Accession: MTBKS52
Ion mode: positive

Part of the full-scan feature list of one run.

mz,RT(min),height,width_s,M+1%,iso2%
311.138,4.65,8.1e1,3,-,-
520.214,4.65,7.6e1,4,-,-
358.150,4.65,6.8e1,3,-,-
593.159,4.65,4.8e1,3,23,-
520.200,4.66,6.4e1,5,-,-
757.216,4.67,7.8e1,3,-,-
147.049,4.68,1.2e2,4,-,-
787.220,4.68,5.6e1,3,-,-
463.134,4.71,3.0e2,2,27,-
339.088,4.74,6.4e1,4,-,-
321.067,4.77,5.0e1,4,-,-
158.969,4.81,7.3e1,37,-,-
147.051,4.84,6.5e1,3,-,-
801.240,4.85,4.0e3,3,38,12
741.215,4.85,1.6e3,4,36,10
177.063,4.85,7.4e1,4,-,-
493.147,4.86,3.2e2,3,-,-
331.091,4.86,3.1e2,3,-,-
771.226,4.87,5.8e3,4,34,9
825.144,4.87,7.4e1,3,-,-
824.145,4.87,7.1e1,3,-,-
655.201,4.91,1.5e2,3,33,-
515.168,4.94,6.7e1,3,-,-
182.198,4.98,6.9e1,3,-,-
639.205,5.03,5.5e2,3,32,11
577.171,5.09,1.4e2,3,36,-
625.189,5.11,1.2e2,3,-,-
741.212,5.12,1.7e2,4,44,-
317.039,5.12,5.9e1,4,-,-
801.238,5.14,7.9e1,3,-,-
771.227,5.16,2.0e2,4,38,14
128.958,5.16,4.7e1,42,-,-
141.965,5.18,1.1e2,99,-,-
158.969,5.21,6.6e1,34,-,-
353.098,5.23,1.5e2,7,-,-
111.023,5.24,4.7e1,30,-,-
859.206,5.25,1.4e2,4,-,-
493.137,5.29,3.1e3,4,30,-
985.281,5.29,3.4e2,3,56,19
1038.180,5.29,7.4e1,3,-,-
492.138,5.30,7.2e1,4,-,-
588.093,5.31,5.8e1,5,-,-
463.136,5.32,1.5e2,4,34,-
214.189,5.32,6.3e1,3,-,-
191.149,5.34,4.5e1,3,-,-
831.252,5.51,1.5e2,4,50,13
515.163,5.52,6.6e1,3,28,-
689.222,5.53,2.8e2,3,40,-
719.233,5.53,2.2e2,3,41,-
113.970,5.53,7.3e1,28,-,-
141.963,5.58,1.1e2,8,-,-
130.974,5.61,4.7e1,6,-,-
158.969,5.64,7.0e1,17,-,-
801.234,5.67,1.3e2,3,44,-
689.221,5.71,3.1e2,4,40,13
579.146,5.72,1.9e2,5,-,-
411.052,5.77,1.4e2,5,-,-
557.180,5.83,6.4e1,4,41,-
775.224,5.89,5.6e1,2,-,-
111.023,5.98,5.9e1,23,-,-
699.206,6.03,6.3e1,4,-,-
775.223,6.05,7.3e1,5,-,-
158.968,6.22,7.7e1,26,-,-
158.970,6.25,6.7e1,7,-,-
141.965,6.29,1.3e2,48,-,-
557.179,6.38,1.7e2,2,27,-
762.247,6.39,1.3e2,5,31,-
796.282,6.39,6.1e1,5,-,-
762.242,6.40,1.3e2,6,31,-
130.973,6.45,4.6e1,20,-,-
158.966,6.59,7.2e1,5,-,-
128.960,6.60,5.2e1,8,-,-
130.973,6.68,5.1e1,23,-,-
158.968,6.81,7.9e1,33,-,-
128.956,6.81,5.2e1,8,-,-
130.975,6.83,4.5e1,10,-,-
155.005,6.84,4.5e1,17,-,-
128.958,6.87,4.6e1,12,-,-
113.970,6.88,7.8e1,80,-,-
158.967,6.91,8.0e1,23,-,-
331.091,7.05,2.3e2,6,-,-
331.094,7.07,2.2e2,5,-,-
527.168,7.08,1.0e2,6,-,-
113.969,7.09,8.1e1,107,-,-
527.158,7.12,7.2e1,5,-,-
275.209,7.13,2.3e2,5,32,-
293.220,7.13,1.5e2,2,-,-
364.144,7.13,1.1e2,7,27,-
195.146,7.13,6.9e1,3,-,-
266.066,7.13,4.8e1,4,-,-
527.162,7.28,6.2e1,7,-,-
128.957,7.30,5.2e1,25,-,-
158.969,7.38,8.1e1,14,-,-
158.967,7.49,7.7e1,14,18,-
195.145,7.54,1.1e2,5,-,-
714.415,7.54,8.3e1,3,55,-
366.158,7.54,5.8e1,3,-,-
307.102,7.54,4.8e1,3,-,-
295.235,7.55,1.4e2,4,-,-
277.225,7.55,9.8e1,3,-,-
277.228,7.59,5.2e1,3,-,-
128.958,7.59,4.6e1,11,-,-
179.148,7.65,1.9e2,6,-,-
161.137,7.65,1.4e2,5,15,-
238.075,7.65,8.1e1,6,-,-
279.103,7.65,5.8e1,5,21,-
598.327,7.65,5.0e1,4,-,-
197.158,7.66,5.1e1,3,-,-
158.968,7.83,7.7e1,12,20,-
549.312,7.89,8.0e1,7,-,-
549.323,7.90,6.6e1,10,53,-
128.957,7.91,5.4e1,24,-,-
130.972,7.91,4.9e1,29,-,-
111.023,7.92,9.4e1,91,-,-
141.965,7.95,1.4e2,131,-,-
158.967,8.01,8.2e1,16,-,-
128.957,8.24,4.5e1,10,-,-
158.966,8.41,7.4e1,11,-,-
113.967,8.42,6.9e1,3,-,-
158.967,8.57,6.9e1,3,-,-
112.020,8.57,5.0e1,43,-,-
141.965,8.65,1.3e2,89,-,-
128.957,8.68,4.9e1,33,-,-
113.969,8.72,7.3e1,30,-,-
130.972,8.85,4.5e1,25,-,-
158.969,8.86,8.2e1,18,-,-
387.190,9.00,3.7e2,19,28,-
158.967,9.01,7.3e1,79,-,-
466.237,9.01,4.8e1,5,-,-
432.247,9.02,1.0e2,9,-,-
105.075,9.03,4.7e1,10,-,-
409.172,9.06,6.5e1,7,-,-
409.178,9.07,5.4e1,5,-,-
418.235,9.13,8.8e1,13,-,-
409.167,9.24,4.5e1,7,-,-
113.969,9.49,7.5e1,93,-,-
113.967,9.58,6.1e1,8,-,-
158.969,10.13,6.1e1,40,-,-
518.340,10.35,1.2e2,10,-,-
141.966,10.35,1.1e2,25,-,-
518.334,10.38,1.2e2,6,-,-
730.289,10.46,4.5e1,10,-,-
730.299,10.47,5.2e1,10,-,-
353.278,10.49,1.3e2,11,-,-
699.373,10.51,6.0e1,12,-,-
476.285,10.52,7.8e1,9,-,-
694.411,10.52,5.9e1,10,-,-
518.336,10.58,2.4e2,12,-,-
519.339,10.61,7.6e1,12,-,-
158.965,10.61,4.5e1,6,-,-
158.970,10.74,5.3e1,9,-,-
113.970,10.75,5.4e1,66,-,-
353.280,10.76,6.0e1,4,-,-
158.967,10.77,4.8e1,6,-,-
158.969,10.88,4.9e1,7,-,-
277.227,10.89,9.5e1,9,-,-
141.966,10.90,1.0e2,40,-,-
277.224,10.96,8.4e1,7,-,-
333.256,10.96,6.7e1,13,27,-
478.303,11.08,7.4e1,7,-,-
141.966,11.12,9.6e1,38,-,-
521.356,11.13,8.8e1,14,-,-
579.294,11.14,4.7e1,8,-,-
522.305,11.23,5.2e1,5,-,-
333.258,11.28,7.4e1,5,-,-
487.253,11.28,6.7e1,8,-,-
522.304,11.31,4.7e1,4,-,-
335.267,11.34,5.2e1,5,-,-
479.308,11.37,6.7e1,13,-,-
487.262,11.41,5.9e1,5,-,-
579.298,11.42,5.0e1,12,-,-
520.351,11.43,5.8e2,12,31,-
579.290,11.43,5.0e1,6,-,-
353.280,11.52,6.6e1,14,-,-
522.315,11.62,5.5e1,5,-,-
487.259,11.63,4.7e1,9,-,-
478.304,11.64,1.2e2,4,-,-
141.964,11.73,7.5e1,3,-,-
141.965,11.91,7.7e1,9,-,-
113.970,11.91,4.7e1,45,-,-
440.374,11.92,4.7e1,7,-,-
139.995,11.93,5.0e1,29,-,-
357.272,11.95,4.9e1,6,-,-
380.340,11.95,4.5e1,3,-,-
335.287,11.97,6.8e1,4,-,-
496.354,12.05,1.4e2,7,-,-
139.996,12.08,4.5e1,6,-,-
141.969,12.12,7.2e1,8,-,-
141.964,12.17,6.6e1,4,-,-
496.350,12.19,1.3e2,6,-,-
141.968,12.24,7.6e1,4,-,-
141.972,12.26,8.9e1,7,-,-
139.994,12.39,5.8e1,12,-,-
522.366,12.41,6.3e1,9,-,-
141.968,12.48,7.2e1,8,-,-
141.967,12.64,7.8e1,5,-,-
184.992,12.71,5.2e1,14,-,-
141.969,12.72,7.3e1,15,-,-
143.969,12.72,4.9e1,8,-,-
139.995,12.95,6.3e1,18,-,-
